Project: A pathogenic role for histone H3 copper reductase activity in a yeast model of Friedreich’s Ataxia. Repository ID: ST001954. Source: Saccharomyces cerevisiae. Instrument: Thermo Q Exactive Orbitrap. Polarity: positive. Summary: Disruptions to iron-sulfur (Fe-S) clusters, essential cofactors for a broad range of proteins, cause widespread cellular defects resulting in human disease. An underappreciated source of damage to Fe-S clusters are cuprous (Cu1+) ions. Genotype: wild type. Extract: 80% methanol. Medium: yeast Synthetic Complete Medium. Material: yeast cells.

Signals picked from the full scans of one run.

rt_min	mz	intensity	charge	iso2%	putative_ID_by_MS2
1.43	920.4041	1.0e7	1	18
1.43	934.6392	3.6e6	1	-
1.43	903.3758	3.1e6	1	-
1.48	638.3364	2.6e7	1	8
1.48	654.3312	1.9e7	1	7
1.48	548.3002	1.4e7	1	7
1.48	716.5216	6.3e6	1	12
1.48	531.2734	3.7e6	1	-
1.48	621.3092	2.9e6	-	-
1.48	547.4573	2.8e6	1	-
1.48	714.6047	2.2e6	-	-
1.48	518.3681	2.1e6	-	-
1.48	500.4307	2.0e6	-	-
1.48	902.3939	2.0e6	-	-
1.48	575.4886	1.8e6	1	-
1.48	634.4433	1.7e6	1	-
1.48	670.4669	1.7e6	-	-
1.48	360.3105	1.7e6	-	-
1.52	730.5372	5.2e7	1	13	PC 32:2, C40H76NO8P [M+H]+
1.52	590.2061	1.9e7	1	-
1.52	758.5686	1.2e7	1	13	PC 34:2, C42H80NO8P [M+H]+
1.52	648.4593	7.6e6	1	9	PC 26:1, C34H66NO8P [M+H]+
1.52	676.4905	5.9e6	1	9
1.52	393.0758	4.2e6	1	-
1.52	688.4904	3.8e6	1	21
1.52	702.5058	3.7e6	1	-
1.52	81.1701	3.1e6	-	-
1.52	450.3783	3.0e6	1	-
1.52	393.1825	3.0e6	1	-
1.52	592.2230	2.9e6	1	-
1.52	704.5213	2.7e6	1	14
1.52	790.5583	2.5e6	1	25
1.52	573.1785	2.2e6	1	-
1.52	744.4651	2.0e6	1	-
1.52	575.1961	1.8e6	1	-
1.52	338.3410	1.6e6	1	-
1.57	393.2853	1.3e9	1	3
1.57	768.5373	2.1e8	1	13
1.57	376.2584	1.5e8	1	3
1.57	751.5103	9.3e6	1	13
1.57	422.3472	9.0e6	1	-
1.57	390.3213	6.4e6	1	-	C21H44NO5+
1.57	85.5038	5.9e6	-	-
1.57	528.2510	2.3e6	1	-
1.57	98.3201	2.3e6	-	-
1.57	511.2233	1.8e6	1	-
1.57	373.2950	1.8e6	-	-
1.57	620.4287	1.5e6	-	-
1.61	432.2376	1.9e8	1	4
1.61	415.2109	1.4e8	1	4
1.61	393.2585	7.8e6	1	-
1.61	846.4412	4.9e6	1	19
1.61	393.3196	3.8e6	-	-
1.61	119.0848	2.8e6	1	-
1.61	119.0854	2.7e6	1	-
1.61	348.3105	2.6e6	1	-
1.61	135.0798	1.7e6	-	-
1.61	344.3153	1.6e6	1	-
1.66	480.3079	8.1e6	1	-	C23H47NO7P+
1.66	393.2004	4.6e6	1	-
1.66	281.1381	3.5e6	1	-
1.66	404.2060	3.1e6	1	-
1.66	393.3771	2.8e6	1	-
1.66	393.3957	2.1e6	1	-
1.70	522.3549	2.0e7	1	4	LPC 18:1, C26H52NO7P [M+H]+
1.70	573.3030	6.3e6	1	6
1.70	356.3518	5.3e6	1	-
1.70	309.2282	4.5e6	1	-	C16H29N4O2+
1.70	686.5731	4.5e6	1	10
1.70	393.2638	4.4e6	-	-
1.70	590.3292	3.0e6	1	-
1.70	292.2017	2.8e6	1	-
1.70	555.2924	2.4e6	1	-
1.70	272.2581	2.1e6	-	-
1.70	331.2048	1.6e6	-	-
1.70	498.2827	1.5e6	-	-
1.75	494.3237	6.3e7	1	4
1.75	452.2766	2.0e7	1	-	LPE 16:1, C21H42NO7P [M+H]+
1.75	163.1327	7.4e6	-	-
1.75	230.2113	2.4e6	-	-
1.75	180.1593	2.2e6	-	-
1.75	301.2118	1.8e6	-	-
1.75	426.2610	1.8e6	-	-
1.75	330.3363	1.6e6	1	-
1.80	466.2926	2.4e6	1	-
1.80	387.3294	1.7e6	2	-
1.80	468.3079	1.7e6	1	-
1.84	180.1018	9.9e6	-	-
1.84	279.1701	6.7e6	-	-
1.84	244.1906	4.1e6	-	-
1.84	274.2737	4.0e6	1	-
1.84	440.2768	3.5e6	-	-
1.84	171.1491	2.9e6	-	-
1.84	259.1650	2.2e6	-	-
1.89	135.1016	2.5e7	-	-
1.89	245.1858	2.1e7	1	-
1.89	192.1595	1.2e7	-	-
1.89	164.0738	9.7e6	1	-
1.89	299.1486	3.2e6	-	-
1.89	412.2454	3.2e6	-	-
